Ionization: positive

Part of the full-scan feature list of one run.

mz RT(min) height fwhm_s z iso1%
566.561 17.76 4.4e1 6 - -
265.964 17.77 4.7e1 4 - -
144.981 17.79 4.3e2 8 1 10
103.957 17.79 1.5e2 9 - -
105.955 17.79 7.6e1 5 - -
338.345 17.79 5.3e1 6 - -
648.640 17.80 4.5e1 5 - -
490.812 17.81 9.3e2 2 - -
488.821 17.81 2.5e2 3 - -
492.814 17.81 2.1e2 2 - -
149.954 17.82 3.4e2 2 - -
151.953 17.82 2.1e2 2 - -
303.884 17.82 1.9e2 4 - -
115.966 17.82 1.2e2 2 - -
243.887 17.82 1.1e2 4 - -
102.509 17.82 9.2e1 2 - -
306.889 17.82 7.5e1 2 - -
117.962 17.82 5.8e1 2 - -
103.507 17.82 4.9e1 2 - -
311.892 17.82 4.8e1 2 - -
284.906 17.83 6.8e1 4 - -
242.888 17.84 1.2e2 6 - -
274.864 17.84 9.7e1 6 - -
165.986 17.84 6.7e1 3 - -
425.770 17.84 4.2e1 3 - -
282.911 17.85 1.3e2 6 - -
282.913 17.87 1.3e2 5 - -
259.892 17.87 4.8e1 3 - -
241.883 17.88 5.0e2 6 - -
213.891 17.88 8.8e1 6 - -
171.990 17.88 4.6e1 4 - -
172.956 17.88 9.5e1 5 - -
131.932 17.88 8.8e1 3 - -
253.908 17.88 5.7e1 4 - -
133.930 17.88 5.3e1 3 - -
174.959 17.88 4.7e1 4 - -
165.982 17.89 5.7e1 5 - -
275.890 17.91 7.0e1 9 - -
145.937 17.91 5.2e1 2 - -
420.793 17.91 4.2e1 4 - -
158.960 17.94 5.0e2 20 - -
110.018 17.94 2.1e2 18 - -
139.968 17.95 8.7e1 3 - -
171.995 17.95 8.0e1 13 - -
147.969 17.95 7.8e1 12 - -
512.819 17.95 5.2e1 4 - -
156.972 17.95 5.1e1 6 - -
130.967 17.96 2.6e2 19 - -
182.984 17.96 2.2e2 15 - -
128.953 17.96 1.8e2 20 - -
453.787 17.96 7.6e1 4 - -
154.990 17.97 1.6e2 14 - -
111.978 17.97 1.1e2 13 - -
114.967 17.98 7.3e1 23 - -
145.930 17.99 4.3e1 7 - -
258.886 18.00 2.0e2 26 - -
143.961 18.00 4.6e1 7 - -
149.956 18.01 4.7e1 6 - -
139.967 18.02 8.2e1 22 - -
159.968 18.03 8.8e1 8 - -
141.956 18.05 6.4e2 46 1 12
113.961 18.05 5.9e2 27 - -
408.787 18.05 8.6e1 10 - -
363.792 18.05 8.5e1 11 - -
259.889 18.05 5.0e1 14 - -
259.893 18.06 5.5e1 8 - -
287.891 18.07 1.6e2 17 - -
159.969 18.07 8.6e1 13 - -
304.893 18.08 4.2e1 7 - -
246.864 18.09 2.0e2 15 - -
115.967 18.09 4.5e1 9 - -
408.784 18.10 7.1e1 5 - -
263.865 18.11 4.2e1 13 - -
143.957 18.21 4.9e1 7 - -
111.970 18.23 4.9e1 4 - -
363.787 18.24 4.6e1 8 - -
145.938 18.26 5.2e1 5 - -
143.961 18.37 4.3e1 8 - -
159.968 18.42 4.4e1 5 - -
158.961 18.43 1.6e2 4 - -
258.892 18.45 5.7e1 2 - -
258.884 18.48 4.8e1 4 - -
142.961 18.49 5.0e1 11 - -
142.964 18.56 5.1e1 12 - -
258.888 18.58 4.4e1 6 - -
186.962 18.60 4.6e1 3 - -
143.960 18.60 4.8e1 15 - -
186.958 18.66 4.3e1 9 - -
145.933 18.68 4.7e1 10 - -
128.950 18.68 4.5e1 6 - -
128.954 18.72 5.2e1 17 - -
130.966 18.90 4.3e1 3 - -
145.932 18.91 4.7e1 2 - -
145.937 18.95 4.9e1 5 - -
118.944 19.04 5.1e1 58 - -
145.933 19.06 4.8e1 7 - -
128.952 19.06 4.3e1 16 - -
145.933 19.24 4.6e1 14 - -
113.963 19.45 5.6e1 4 - -
